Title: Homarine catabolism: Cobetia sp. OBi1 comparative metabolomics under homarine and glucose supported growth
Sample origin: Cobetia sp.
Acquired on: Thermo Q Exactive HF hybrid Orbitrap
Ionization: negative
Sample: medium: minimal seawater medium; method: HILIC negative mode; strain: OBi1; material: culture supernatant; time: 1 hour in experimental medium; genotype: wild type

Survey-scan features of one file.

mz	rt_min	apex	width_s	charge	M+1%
95.024	18.32	4.7e5	20	-	-
80.964	18.37	1.2e6	71	-	-
157.015	18.37	1.2e6	246	-	-
137.940	18.37	8.1e5	70	-	-
156.012	18.53	1.8e7	301	-	-
61.995	18.53	1.1e7	879	-	-
90.970	18.53	9.2e5	15	-	-
226.054	18.53	8.1e5	260	-	-
61.987	18.56	2.5e6	48	-	-
122.035	18.56	6.1e5	4	-	-
133.051	18.56	4.7e5	24	-	-
107.035	18.57	2.8e6	32	-	-
91.029	18.57	1.4e6	27	1	8
131.036	18.57	8.5e5	13	-	-
66.009	18.57	7.0e5	5	-	-
121.051	18.57	5.8e5	61	-	-
61.987	18.75	2.5e6	15	-	-
61.997	18.83	6.4e5	10	-	-
82.040	18.97	5.1e5	102	-	-
61.987	19.06	2.3e6	14	-	-
91.029	19.09	1.1e6	26	-	-
90.970	19.13	9.7e5	29	-	-
80.964	19.19	9.8e5	8	-	-
68.013	19.30	1.1e6	14	-	-
66.009	19.30	7.2e5	5	-	-
80.964	19.41	9.6e5	54	-	-
61.996	19.41	6.8e5	8	-	-
91.029	19.43	1.5e6	9	-	-
131.036	19.43	8.7e5	20	-	-
90.970	19.46	9.6e5	40	-	-
61.987	19.47	6.3e6	11	-	-
137.940	19.61	4.8e5	24	-	-
61.987	19.69	2.0e6	10	-	-
91.029	19.69	1.4e6	19	-	-
61.987	19.82	1.9e6	10	-	-
61.987	19.99	1.9e6	8	-	-
90.970	19.99	9.4e5	10	-	-
91.029	20.05	1.7e6	7	-	-
122.035	20.05	9.4e5	12	-	-
120.056	20.05	9.0e5	32	1	7
